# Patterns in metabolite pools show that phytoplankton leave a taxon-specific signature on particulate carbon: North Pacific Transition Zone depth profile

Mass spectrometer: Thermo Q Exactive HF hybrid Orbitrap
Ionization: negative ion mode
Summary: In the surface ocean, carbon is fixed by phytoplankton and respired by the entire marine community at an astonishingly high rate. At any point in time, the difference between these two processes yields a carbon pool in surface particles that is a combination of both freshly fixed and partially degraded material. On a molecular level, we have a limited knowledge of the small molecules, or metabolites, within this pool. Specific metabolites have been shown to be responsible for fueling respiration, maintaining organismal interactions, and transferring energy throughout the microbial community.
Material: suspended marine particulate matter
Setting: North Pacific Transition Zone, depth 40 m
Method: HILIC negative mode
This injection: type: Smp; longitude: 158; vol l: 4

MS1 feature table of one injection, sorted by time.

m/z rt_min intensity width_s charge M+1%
144.975 14.10 1.0e5 22 - -
226.054 14.10 7.5e4 6 - -
135.029 14.11 1.8e5 45 - -
132.029 14.11 9.9e4 6 - -
221.801 14.13 2.2e5 92 - -
88.987 14.13 1.5e5 8 - -
61.027 14.14 2.9e5 7 - -
227.558 14.14 2.0e5 49 - -
162.960 14.14 1.9e5 52 - -
129.091 14.14 1.6e5 72 - -
198.968 14.14 1.2e5 5 - -
212.835 14.16 3.5e5 43 - -
100.985 14.16 2.6e5 90 - -
118.903 14.16 1.4e5 31 - -
74.961 14.16 1.1e5 12 - -
178.815 14.19 1.1e5 9 - -
107.035 14.21 4.8e5 6 - -
145.051 14.21 2.7e5 5 - -
61.027 14.22 3.4e5 16 - -
151.039 14.22 8.8e4 8 - -
214.071 14.24 4.5e5 185 - -
61.009 14.24 1.4e5 11 - -
206.047 14.24 1.3e5 12 - -
85.028 14.24 1.1e5 8 - -
224.013 14.24 7.1e4 7 - -
61.003 14.25 2.5e5 20 - -
61.004 14.25 2.3e5 21 - -
167.057 14.25 1.3e5 6 - -
166.957 14.25 1.0e5 11 - -
158.008 14.27 6.8e4 6 - -
108.937 14.28 9.9e4 9 - -
61.036 14.30 2.8e5 15 - -
101.035 14.30 1.1e5 21 - -
237.125 14.30 1.1e5 20 - -
226.054 14.31 8.2e4 9 - -
156.943 14.35 3.0e5 57 - -
60.974 14.35 1.9e5 15 - -
228.932 14.35 1.2e5 5 - -
132.029 14.35 1.1e5 10 - -
248.055 14.35 7.5e4 7 - -
222.915 14.36 2.2e5 54 - -
135.944 14.36 1.9e5 12 - -
100.970 14.36 1.2e5 6 - -
128.034 14.39 1.4e5 6 - -
171.139 14.39 1.3e5 5 - -
223.046 14.41 3.5e5 5 - -
88.987 14.41 1.0e5 6 - -
132.056 14.42 4.1e5 4 - -
214.833 14.42 3.8e5 46 - -
367.037 14.42 1.2e5 7 - -
118.941 14.44 3.8e5 5 - -
308.049 14.45 2.8e5 5 - -
61.027 14.47 3.4e5 12 - -
60.948 14.47 2.9e5 21 - -
60.957 14.48 2.6e5 6 - -
95.983 14.53 4.6e5 5 - -
637.878 14.54 4.0e5 15 - -
850.841 14.54 3.9e5 18 - -
622.848 14.54 3.9e5 18 - -
392.859 14.61 4.1e5 11 - -
100.954 14.62 4.1e5 21 - -
255.233 14.62 3.1e5 6 - -
178.912 14.64 4.7e5 30 - -
522.883 14.64 3.2e5 9 - -
75.008 14.68 2.4e5 7 - -
61.036 14.70 2.9e5 19 - -
507.854 14.76 4.4e5 23 - -
91.021 14.76 4.4e5 32 - -
96.933 14.76 3.4e5 6 - -
61.027 14.76 3.3e5 37 - -
194.229 14.76 2.5e5 11 - -
195.629 14.78 3.2e5 9 - -
143.107 14.78 3.1e5 13 - -
127.896 14.79 4.0e5 18 - -
752.873 14.79 2.9e5 7 - -
212.835 14.81 2.4e5 4 - -
283.265 14.82 2.5e5 14 - -
103.998 14.88 3.6e5 31 - -
87.008 14.88 3.3e5 9 - -
78.918 14.95 2.0e5 10 - -
96.994 14.96 2.8e5 7 - -
232.875 14.96 2.1e5 28 - -
406.016 14.99 3.4e5 18 - -
227.561 15.04 3.2e5 13 - -
97.030 15.05 3.7e5 6 - -
227.556 15.12 3.5e5 17 - -
339.905 15.13 3.5e5 63 - -
145.051 15.15 4.7e5 8 - -
139.006 15.16 4.0e5 109 - -
148.051 15.16 2.9e5 8 - -
218.905 15.16 2.1e5 28 - -
308.049 15.20 3.7e5 34 - -
129.055 15.20 1.7e5 8 - -
97.030 15.29 1.5e5 12 - -
61.027 15.31 3.4e5 31 - -
61.017 15.34 3.1e5 11 - -
61.009 15.35 1.5e5 15 - -
148.051 15.37 3.9e5 11 - -
152.917 15.37 3.0e5 36 - -
123.055 15.37 1.6e5 11 - -
96.870 15.38 1.1e5 7 - -
92.024 15.40 2.8e5 9 - -
74.024 15.40 1.9e5 16 - -
95.024 15.40 1.5e5 11 - -
226.055 15.40 1.1e5 11 - -
99.969 15.40 1.1e5 4 - -
221.801 15.42 1.6e5 30 - -
136.862 15.42 1.4e5 26 - -
118.903 15.42 1.3e5 25 - -
214.833 15.45 3.5e5 119 - -
95.975 15.45 9.6e4 6 - -
171.067 15.46 2.0e5 9 - -
105.045 15.46 1.9e5 11 - -
133.051 15.46 1.9e5 10 - -
97.009 15.46 1.2e5 11 - -
157.015 15.50 1.7e5 15 - -
60.974 15.51 2.0e5 18 - -
98.024 15.51 1.7e5 52 - -
60.957 15.54 3.6e5 56 - -
135.944 15.54 1.7e5 28 - -
86.024 15.54 1.3e5 13 - -
126.935 15.54 1.1e5 12 - -
134.864 15.56 2.8e5 15 - -
97.972 15.59 3.3e5 41 - -
68.013 15.59 3.3e5 8 - -
406.016 15.59 1.2e5 8 - -
147.067 15.59 1.0e5 11 - -
114.019 15.59 1.0e5 7 - -
348.870 15.62 4.4e5 46 - -
138.019 15.62 1.5e5 22 - -
60.978 15.64 1.4e5 11 - -
61.007 15.65 1.7e5 17 - -
132.867 15.68 3.9e5 23 - -
61.027 15.68 3.6e5 32 - -
92.024 15.70 3.0e5 10 - -
148.051 15.70 2.5e5 3 - -
61.009 15.70 1.8e5 25 - -
143.071 15.71 1.4e5 18 - -
91.039 15.71 1.2e5 19 - -
99.969 15.71 1.1e5 6 - -
116.906 15.73 1.2e5 23 - -
85.028 15.74 1.0e5 13 - -
74.024 15.78 1.9e5 32 - -
406.017 15.78 1.2e5 7 - -
226.055 15.79 8.9e4 8 - -
456.810 15.81 1.1e5 10 - -
212.835 15.82 3.2e5 88 - -
223.798 15.82 2.4e5 9 - -
225.796 15.84 7.4e4 8 - -
131.036 15.88 1.6e5 11 - -
105.045 15.88 1.1e5 9 - -
171.139 15.90 1.8e5 34 - -
86.024 15.90 1.2e5 9 - -
157.015 15.92 1.1e5 15 - -
199.170 15.92 1.0e5 14 - -
163.062 15.93 1.6e5 8 - -
61.004 15.93 1.4e5 13 - -
81.045 15.93 1.3e5 20 - -
133.013 15.93 1.3e5 32 - -
195.931 15.93 9.4e4 6 - -
255.233 15.95 4.2e5 224 - -
91.039 15.96 1.1e5 6 - -
226.054 15.96 1.1e5 6 - -
157.051 15.96 9.1e4 9 - -
95.024 15.99 1.3e5 21 - -
171.067 15.99 8.3e4 10 - -
60.979 16.01 1.6e5 4 - -
82.040 16.01 1.4e5 5 - -
156.894 16.01 1.1e5 14 - -
88.003 16.03 1.2e5 35 - -
406.016 16.04 1.4e5 22 - -
117.018 16.04 1.3e5 61 - -
114.019 16.04 9.2e4 12 - -
322.808 16.07 1.2e5 12 - -
162.893 16.09 2.5e5 20 - -
227.560 16.09 1.9e5 29 - -
164.895 16.09 1.3e5 8 - -
60.975 16.10 1.7e5 10 - -
160.892 16.10 1.4e5 19 - -
61.009 16.10 1.4e5 33 - -
143.071 16.10 1.4e5 12 - -
122.035 16.12 1.9e5 8 - -
118.903 16.12 1.2e5 24 - -
136.051 16.14 2.4e5 9 - -
107.024 16.14 1.6e5 14 - -
82.040 16.14 1.4e5 6 - -
163.062 16.14 9.5e4 8 - -
179.882 16.15 1.6e5 51 - -
157.015 16.15 1.4e5 9 - -
159.893 16.15 1.3e5 10 - -
60.979 16.17 1.8e5 9 - -
61.018 16.18 3.2e5 24 - -
61.036 16.20 3.4e5 82 - -
68.013 16.20 2.2e5 18 - -
116.906 16.21 1.2e5 10 - -
157.051 16.24 1.7e5 10 - -
196.885 16.28 3.6e5 50 - -
143.071 16.28 1.3e5 17 - -
60.974 16.29 1.6e5 13 - -
60.979 16.29 1.6e5 18 - -
